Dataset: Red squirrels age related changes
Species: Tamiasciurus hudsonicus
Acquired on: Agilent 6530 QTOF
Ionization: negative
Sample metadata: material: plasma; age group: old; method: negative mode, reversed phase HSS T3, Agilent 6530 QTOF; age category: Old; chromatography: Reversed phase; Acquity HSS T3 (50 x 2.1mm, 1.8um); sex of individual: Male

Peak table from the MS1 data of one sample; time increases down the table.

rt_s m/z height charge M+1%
1534 838.616 1.6e3 1 54
1534 714.587 1.5e3 1 51
1534 883.579 1.8e3 - -
1535 794.534 7.5e3 1 45
1535 826.476 1.4e3 1 75
1535 836.615 2.4e3 1 58
1535 862.534 2.3e3 1 50
1535 784.507 1.9e3 1 45
1535 980.576 1.5e3 1 60
1536 119.908 5.8e3 1 14
1536 912.592 5.3e3 1 53
1536 834.579 3.5e3 1 52
1536 339.200 2.8e3 - -
1536 906.612 1.5e3 1 39
1536 487.306 1.3e3 - -
1536 859.547 3.4e3 - -
1536 153.868 2.6e3 - -
1536 930.538 1.6e3 1 61
1536 756.556 1.5e3 1 57
1537 165.895 3.0e3 - -
1537 884.594 1.7e3 - -
1537 902.563 1.5e3 1 64
1537 914.582 2.1e3 - -
1538 846.596 6.5e3 - -
1538 926.599 1.6e3 - -
1538 916.559 1.5e3 - -
1538 866.621 1.4e3 1 50
1538 163.897 7.9e3 - -
1538 362.946 2.7e3 - -
1538 848.578 2.6e3 - -
1538 203.972 1.8e3 - -
1538 155.865 1.6e3 - -
1538 164.922 1.5e3 - -
1539 173.926 8.9e3 - -
1539 159.947 2.0e3 - -
1539 898.581 1.6e3 1 62
1539 908.603 3.7e3 1 53
1539 192.929 1.6e3 - -
1539 976.575 1.4e3 1 50
1539 710.502 1.3e3 1 45
1540 614.529 4.9e3 1 44
1540 909.602 2.0e3 - -
1540 968.582 2.7e3 - -
1541 624.558 8.9e3 1 41
1541 820.554 3.2e3 1 52
1541 902.598 2.7e3 - -
1541 829.643 2.6e3 - -
1541 661.506 1.7e3 1 59
1542 768.556 2.2e3 - -
1542 651.477 2.0e3 - -
1542 919.557 3.2e3 1 38
1542 147.927 2.1e3 - -
1542 957.738 1.9e3 1 60
1542 788.558 1.8e3 1 71
1543 756.563 1.5e3 - -
1543 904.546 1.4e3 - -
1543 859.535 3.8e3 - -
1544 918.553 4.7e3 - -
1544 714.544 2.9e3 1 48
1544 764.555 1.7e3 1 51
1544 990.755 1.4e3 - -
1544 171.945 1.4e3 - -
1545 825.578 3.3e3 - -
1545 794.570 3.3e3 1 55
1546 882.622 3.0e3 - -
1546 885.557 2.1e3 - -
1546 884.587 1.5e3 - -
1546 828.489 3.2e3 1 68
1546 767.601 1.4e3 - -
1547 812.541 1.9e3 - -
1548 796.549 6.2e3 1 55
1548 901.598 7.7e3 1 34
1548 102.942 1.7e3 - -
1549 962.565 1.5e3 1 47
1549 857.643 1.5e3 - -
1549 786.517 1.5e3 1 50
1550 855.659 9.0e3 1 54
1550 890.566 3.4e3 1 54
1550 923.645 2.2e3 1 59
1550 845.630 1.9e3 1 59
1550 701.493 1.6e3 1 44
1550 173.926 7.9e3 - -
1550 986.557 1.3e3 - -
1551 348.950 1.5e3 - -
1551 805.635 1.4e3 - -
1551 173.958 4.0e3 - -
1551 968.581 3.7e3 1 58
1551 958.553 1.7e3 1 62
1552 883.548 1.3e3 - -
1552 203.972 2.1e3 - -
1552 831.599 1.3e3 - -
1553 864.603 1.9e3 1 65
1553 778.572 2.0e3 1 44
1553 846.612 1.4e3 - -
1554 830.594 2.4e3 - -
1555 395.390 5.9e3 1 27
1555 568.345 2.4e3 1 49
1555 844.554 2.0e3 - -
1555 776.559 7.2e3 1 58
1556 817.641 4.5e3 1 50
1556 885.593 1.7e3 1 55
1556 164.920 1.6e3 - -
1557 627.477 2.0e3 1 53
1557 786.553 1.8e3 1 53
1558 690.578 2.7e3 1 48
1558 700.608 2.0e3 1 51
1558 861.600 1.8e3 - -
1559 348.952 1.7e3 - -
1559 988.575 1.4e3 1 57
1559 851.599 1.3e3 1 51
1560 848.595 6.2e3 1 57
1560 944.570 2.6e3 1 72
1560 984.567 2.0e3 1 54
1560 994.597 3.7e3 1 56
1560 362.946 2.9e3 - -
1560 885.559 1.4e3 - -
1561 916.582 3.4e3 1 59
1561 376.925 1.3e3 1 26
1562 882.622 4.0e3 1 56
1562 950.615 1.3e3 - -
1563 207.923 2.1e3 - -
1564 843.654 2.3e3 1 46
1565 677.491 1.6e3 1 59
1565 197.807 2.0e3 - -
1565 846.615 1.5e3 - -
1565 195.811 1.4e3 - -
1565 842.626 1.4e3 - -
1566 770.570 1.6e3 1 51
1567 828.652 1.8e3 1 63
1568 660.571 7.8e3 1 45
1568 670.599 5.7e3 1 43
1568 155.866 2.7e3 - -
1568 866.627 1.5e3 1 82
1568 754.573 3.1e3 1 48
1568 818.628 2.0e3 1 48
1568 914.589 1.7e3 1 62
1568 352.917 1.4e3 - -
1569 778.576 6.8e3 1 49
1569 846.582 2.2e3 1 51
1570 861.568 1.3e3 - -
1571 722.524 1.3e3 - -
1572 663.524 4.2e3 1 43
1572 164.920 1.7e3 - -
1572 812.562 1.3e3 - -
1573 792.611 2.3e3 1 51
1574 704.559 1.5e3 1 60
1575 102.953 2.1e3 - -
1575 812.571 1.7e3 - -
1575 843.657 1.7e3 - -
1576 859.536 2.6e3 - -
1576 844.655 1.7e3 - -
1576 728.561 8.8e3 1 44
1576 846.623 5.8e3 1 53
1576 914.605 2.0e3 1 56
1576 784.548 1.8e3 - -
1576 786.526 1.4e3 1 48
1576 864.540 1.4e3 1 56
1577 796.552 3.1e3 1 58
1577 884.629 2.0e3 - -
1578 782.562 1.9e3 1 71
1578 102.939 3.0e3 - -
1579 859.535 2.5e3 - -
1580 188.902 1.4e3 - -
1580 303.899 1.8e3 - -
1581 174.882 1.4e3 - -
1581 861.547 1.4e3 - -
1581 173.930 5.2e3 - -
1581 164.923 2.0e3 - -
1581 200.859 1.8e3 - -
1582 860.546 1.5e3 - -
1582 321.210 2.8e3 - -
1582 226.978 1.6e3 - -
1583 230.871 1.9e3 - -
1584 115.921 2.9e3 - -
1586 887.580 1.8e3 - -
1586 115.954 1.5e3 - -
1586 138.895 1.4e3 - -
1586 716.593 1.3e3 - -
1588 887.592 2.0e3 - -
1588 164.915 1.7e3 - -
1588 818.629 6.5e3 1 56
1588 808.599 1.6e3 1 49
1589 821.631 5.1e3 1 55
1589 886.613 2.4e3 - -
1589 884.633 1.9e3 - -
1589 918.606 1.7e3 1 55
1589 899.647 7.3e3 1 59
1589 889.615 2.8e3 1 56
1590 798.564 4.5e3 1 44
1590 967.634 3.0e3 1 53
1590 957.606 1.6e3 1 69
1590 788.534 1.6e3 - -
1590 860.538 1.5e3 - -
1590 866.552 1.5e3 1 65
1590 917.601 2.3e3 1 63
1591 173.926 6.0e3 - -
1591 164.922 1.8e3 - -
1591 780.591 1.6e3 - -
1592 800.569 1.7e3 1 60
1593 750.535 2.2e3 1 58
